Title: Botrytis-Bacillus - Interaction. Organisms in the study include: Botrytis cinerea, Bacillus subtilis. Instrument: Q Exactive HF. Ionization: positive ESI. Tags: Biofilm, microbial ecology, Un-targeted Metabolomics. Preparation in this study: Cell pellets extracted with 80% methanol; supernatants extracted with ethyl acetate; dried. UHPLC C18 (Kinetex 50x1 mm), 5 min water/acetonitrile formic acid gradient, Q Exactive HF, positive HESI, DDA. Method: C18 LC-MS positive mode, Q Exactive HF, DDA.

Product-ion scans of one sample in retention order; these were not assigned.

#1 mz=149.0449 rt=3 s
{"mz": [65.0391,73.0476,75.0268,91.0580,93.0370,115.9703,116.9663,121.0286,131.0322,138.9867,149.0446], "intensity": [13,50,20,100,41,29,15,31,12,11,61]}

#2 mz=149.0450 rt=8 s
{"mz": [73.0476,75.0267,79.9494,91.0579,93.0372,93.0428,115.9704,116.9666,121.0287,121.0386,138.9862,149.0442], "intensity": [43,29,11,100,45,8,20,13,35,10,13,41]}

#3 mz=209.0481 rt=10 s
{"mz": [169.1424,185.9278,203.9386,209.0476], "intensity": [16,22,100,22]}

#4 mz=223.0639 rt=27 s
{"mz": [64.0882,73.0474,88.0220,91.0578,120.0812,134.0271,140.1637,166.0859,192.9637,207.0325,209.0109,218.9507,223.0629], "intensity": [7,14,63,35,37,100,7,10,9,13,17,60,63]}

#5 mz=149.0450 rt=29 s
{"mz": [73.0475,75.0267,85.0485,91.0581,93.0369,121.0286,121.0643,149.0451], "intensity": [23,20,21,100,43,29,10,36]}

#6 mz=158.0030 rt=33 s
{"mz": [72.0815,78.9977,97.0080,106.9923,112.0762,113.0601,125.0027,148.0189], "intensity": [7,7,36,22,3,5,100,3]}

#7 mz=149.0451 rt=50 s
{"mz": [58.0401,65.0395,73.0474,75.0269,91.0580,93.0373,115.9704,116.9665,121.0285,123.0702,149.0447], "intensity": [9,10,31,30,100,45,22,12,32,9,51]}

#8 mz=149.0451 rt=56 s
{"mz": [65.0394,73.0476,75.0268,91.0580,93.0369,96.9562,108.8957,115.9704,116.9666,121.0288,121.0395,138.9868,143.9776,149.0445], "intensity": [9,41,22,100,36,8,9,20,17,31,10,9,9,44]}

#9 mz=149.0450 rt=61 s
{"mz": [65.0393,73.0475,75.0270,79.9545,91.0580,93.0369,111.0442,115.9704,116.9667,121.0288,121.0391,138.9863,149.0435], "intensity": [29,34,26,8,81,37,9,21,13,100,14,13,41]}

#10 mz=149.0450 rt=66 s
{"mz": [65.0393,65.9060,73.0475,75.0269,89.9440,91.0580,93.0377,111.0453,115.9703,116.9664,121.0287,121.0399,138.9866,149.0438], "intensity": [34,7,32,12,5,81,35,10,23,10,100,28,9,36]}

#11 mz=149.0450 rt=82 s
{"mz": [65.0394,73.0475,75.0267,91.0580,93.0374,115.9703,116.9666,121.0287,121.0380,138.9861,149.0446], "intensity": [16,38,31,100,58,30,23,41,8,10,47]}

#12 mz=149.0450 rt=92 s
{"mz": [65.0391,73.0475,75.0268,91.0579,93.0373,115.9702,116.9663,121.0285,121.0392,121.0644,138.9857,149.0448], "intensity": [14,49,34,100,50,43,13,40,12,11,14,50]}

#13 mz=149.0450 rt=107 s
{"mz": [69.9467,73.0473,75.0267,76.9397,91.0580,93.0373,115.9703,121.0286,121.0653,128.0485,138.9871,149.0445], "intensity": [9,44,27,10,100,48,31,31,18,9,12,54]}

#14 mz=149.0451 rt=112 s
{"mz": [73.0475,75.0268,91.0579,93.0369,115.9701,121.0284,143.9771,149.0449], "intensity": [43,18,100,37,29,17,9,46]}

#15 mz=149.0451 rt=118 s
{"mz": [65.0392,73.0473,75.0267,91.0581,93.0370,115.9703,116.9664,121.0286,138.9867,149.0448], "intensity": [10,35,31,100,45,29,20,47,11,53]}

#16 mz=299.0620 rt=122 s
{"mz": [159.0932,217.8598,283.0286,285.0295,299.0617], "intensity": [4,53,22,14,100]}

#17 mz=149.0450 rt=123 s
{"mz": [62.0793,65.0393,73.0473,75.0266,91.0579,93.0369,115.9703,116.9666,121.0281,149.0444], "intensity": [9,13,39,25,100,42,31,11,30,56]}

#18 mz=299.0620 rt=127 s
{"mz": [220.2426,220.2746,268.9957,283.0302,285.0276,299.0616], "intensity": [9,18,7,17,12,100]}

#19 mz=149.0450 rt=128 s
{"mz": [73.0473,75.0267,79.9497,84.0269,90.0813,91.0579,93.0374,115.9704,121.0287,128.8830,149.0454], "intensity": [52,27,10,8,7,100,48,18,31,7,52]}

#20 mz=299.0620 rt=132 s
{"mz": [53.0225,70.9856,91.0579,130.9374,170.2182,220.2495,220.2811,229.8500,254.0648,283.0297,285.0276,299.0617], "intensity": [6,5,7,5,5,11,19,5,6,21,12,100]}

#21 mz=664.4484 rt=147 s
{"mz": [57.0706,72.0814,74.0970,210.9794,303.3264,510.1450,540.4268,558.5435], "intensity": [10,5,100,4,6,5,5,5]}

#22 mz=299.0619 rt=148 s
{"mz": [91.0573,199.1882,224.2222,224.2463,267.0008,283.0299,285.0266,285.9732,299.0617], "intensity": [6,6,11,11,11,19,12,5,100]}

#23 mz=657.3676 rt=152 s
{"mz": [56.9342,70.0657,73.0391,137.9718,230.9808,303.3187,657.3671], "intensity": [2,2,4,2,2,4,100]}

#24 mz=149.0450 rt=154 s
{"mz": [65.0390,73.0474,75.0267,91.0578,93.0373,121.0287,121.0376,138.9862,149.0449], "intensity": [16,52,30,100,60,54,13,16,57]}

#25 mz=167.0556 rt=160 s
{"mz": [107.0857,121.1011,163.1950,167.0558], "intensity": [100,59,36,71]}

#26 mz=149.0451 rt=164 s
{"mz": [65.0391,73.0475,75.0266,79.9494,91.0579,93.0375,115.9703,116.9662,121.0285,121.0384,149.0446], "intensity": [14,39,19,10,100,44,10,15,34,11,40]}

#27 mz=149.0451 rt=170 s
{"mz": [65.0393,67.0711,73.0475,75.0267,91.0580,93.0370,98.9778,103.0060,111.0437,115.9700,121.0287,121.0392,149.0442], "intensity": [18,11,41,27,100,44,11,10,10,24,49,19,60]}

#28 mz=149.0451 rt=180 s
{"mz": [65.0391,73.0474,75.0265,91.0579,93.0373,115.9703,121.0286,122.1374,149.0448], "intensity": [14,57,39,100,62,30,48,13,81]}

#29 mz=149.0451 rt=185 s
{"mz": [57.0099,61.0332,65.0393,73.0473,75.0267,91.0580,93.0376,93.0700,111.0451,115.9700,121.0286,149.0452], "intensity": [9,11,11,34,31,100,47,12,10,13,33,49]}

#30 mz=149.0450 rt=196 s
{"mz": [73.0472,75.0267,91.0579,93.0371,115.9703,116.9654,121.0286,121.0390,146.8670,149.0451], "intensity": [48,25,100,26,18,13,40,13,12,42]}
